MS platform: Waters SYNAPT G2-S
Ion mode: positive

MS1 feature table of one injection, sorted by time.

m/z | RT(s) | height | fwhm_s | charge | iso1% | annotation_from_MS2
583.3220 | 378 | 2.4e4 | 15 | 1 | 26 |
269.0878 | 378 | 2.0e4 | 20 | 1 | 12 |
119.0354 | 378 | 1.7e4 | 20 | 1 | 6 |
110.0351 | 378 | 1.7e4 | 20 | 1 | 8 |
341.3043 | 378 | 1.3e4 | 15 | 1 | 20 |
559.1486 | 378 | 1.1e4 | 20 | 1 | 19 | C20H24N8NaO10+
565.3113 | 378 | 6.9e3 | 15 | 1 | 30 |
537.1667 | 378 | 6.0e3 | 20 | 1 | 29 | C20H25N8O10+
575.1229 | 378 | 5.2e3 | 24 | 1 | 30 |
639.2887 | 378 | 3.5e3 | 15 | 1 | 14 |
327.1410 | 378 | 2.3e3 | 20 | - | - |
134.1177 | 378 | 2.2e3 | 65 | - | - |
120.0195 | 378 | 2.1e3 | 20 | - | - |
601.3309 | 378 | 2.1e3 | 15 | - | - |
339.2876 | 378 | 1.9e3 | 35 | - | - |
235.0140 | 378 | 1.8e3 | 24 | - | - |
307.0435 | 381 | 9.4e4 | 28 | 1 | 11 |
159.0280 | 381 | 9.9e3 | 28 | 1 | 8 |
555.2940 | 381 | 3.0e3 | 40 | 1 | 40 |
150.0777 | 381 | 2.7e3 | 17 | - | - |
581.3068 | 381 | 2.3e3 | 17 | 1 | 35 |
232.1543 | 385 | 4.2e4 | 15 | 1 | 14 |
305.1604 | 385 | 1.9e4 | 15 | 1 | 18 |
175.0020 | 385 | 5.0e3 | 28 | - | - |
173.0808 | 385 | 4.8e3 | 20 | - | - |
577.2785 | 385 | 4.7e3 | 20 | 1 | 27 |
555.2901 | 385 | 4.5e3 | 28 | 1 | 26 |
329.0254 | 385 | 3.9e3 | 28 | - | - |
313.2732 | 385 | 2.7e3 | 20 | - | - |
288.1806 | 385 | 1.8e3 | 20 | - | - |
537.2780 | 385 | 1.6e3 | 25 | - | - |
555.2398 | 385 | 1.6e3 | 20 | - | - |
103.0545 | 390 | 1.5e4 | 17 | 1 | 9 |
166.0867 | 390 | 7.6e3 | 20 | - | - |
423.1622 | 390 | 2.4e3 | 20 | - | - |
760.5770 | 390 | 2.1e3 | 40 | - | - |
467.1864 | 390 | 1.8e3 | 24 | - | - |
759.5681 | 390 | 1.7e3 | 40 | - | - |
149.0602 | 390 | 1.6e3 | 20 | - | - |
120.0812 | 393 | 1.0e5 | 17 | 1 | 10 |
118.0653 | 393 | 7.3e3 | 28 | - | - |
185.0983 | 393 | 6.1e3 | 28 | 1 | 17 |
379.1361 | 393 | 3.4e3 | 17 | - | - |
382.1787 | 398 | 3.2e4 | 28 | 1 | 20 |
338.1893 | 398 | 1.6e4 | 28 | 1 | 20 |
335.1102 | 398 | 3.8e3 | 28 | 1 | 14 |
319.1363 | 398 | 1.6e3 | 17 | - | - |
158.1178 | 402 | 4.6e5 | 17 | 1 | 8 |
623.3462 | 402 | 1.3e4 | 17 | 1 | 29 |
645.3310 | 402 | 9.0e3 | 20 | 1 | 39 |
621.3307 | 402 | 6.3e3 | 17 | 1 | 31 |
282.0901 | 402 | 3.6e3 | 20 | - | - |
132.1020 | 402 | 2.9e3 | 25 | - | - |
196.0737 | 402 | 2.1e3 | 15 | - | - |
661.3008 | 402 | 2.0e3 | 13 | - | - |
525.3691 | 402 | 1.9e3 | 20 | - | - |
188.0707 | 406 | 2.7e4 | 15 | 1 | 12 |
146.0601 | 406 | 1.7e4 | 15 | 1 | 10 |
420.1342 | 406 | 7.4e3 | 24 | 1 | 19 |
597.3310 | 406 | 5.8e3 | 20 | 1 | 25 |
144.0809 | 406 | 5.7e3 | 20 | 1 | 15 |
170.0595 | 406 | 2.4e3 | 20 | - | - |
159.0920 | 406 | 2.2e3 | 15 | - | - |
230.1386 | 406 | 2.0e3 | 15 | - | - |
404.1597 | 406 | 1.9e3 | 24 | - | - |
273.1193 | 410 | 5.1e3 | 17 | 1 | 16 |
758.5669 | 410 | 4.0e3 | 40 | - | - |
848.7651 | 410 | 3.8e3 | 44 | 1 | 65 |
317.1097 | 410 | 3.7e3 | 17 | - | - |
806.5655 | 410 | 3.3e3 | 20 | 1 | 48 |
782.5641 | 410 | 2.4e3 | 17 | 1 | 44 |
496.3375 | 410 | 2.3e3 | 20 | 1 | 50 |
575.4997 | 410 | 2.1e3 | 17 | - | - |
595.3179 | 410 | 2.0e3 | 28 | - | - |
281.0084 | 410 | 1.8e3 | 20 | - | - |
834.2489 | 410 | 1.8e3 | 20 | - | - |
847.7528 | 410 | 1.6e3 | 37 | - | - |
255.0907 | 413 | 2.0e4 | 15 | 1 | 13 |
211.1009 | 413 | 4.5e3 | 15 | - | - |
230.0699 | 413 | 4.2e3 | 17 | 1 | 16 |
301.1429 | 413 | 4.1e3 | 12 | - | - |
208.0137 | 413 | 2.8e3 | 12 | - | - |
293.0467 | 413 | 2.8e3 | 12 | - | - |
276.1801 | 413 | 2.7e3 | 15 | - | - |
126.0913 | 413 | 2.1e3 | 15 | - | - |
176.0657 | 413 | 1.8e3 | 12 | - | - |
323.1246 | 413 | 1.7e3 | 12 | - | - |
214.0929 | 413 | 1.6e3 | 17 | - | - |
244.0792 | 418 | 8.0e3 | 17 | - | - |
260.0527 | 418 | 6.3e3 | 17 | - | - |
138.0548 | 418 | 4.7e3 | 20 | - | - |
182.0581 | 422 | 1.8e3 | 16 | - | - |
104.1072 | 426 | 1.3e5 | 28 | 1 | 6 |
144.1021 | 426 | 2.3e4 | 36 | 1 | 8 |
156.0422 | 435 | 3.2e4 | 20 | 1 | 5 |
140.0684 | 435 | 1.7e4 | 20 | 1 | 7 |
257.1469 | 435 | 9.6e3 | 15 | 1 | 14 |
153.0409 | 435 | 6.5e3 | 20 | - | - |
218.1384 | 435 | 5.8e3 | 20 | - | - |
273.1201 | 435 | 4.5e3 | 15 | - | - |
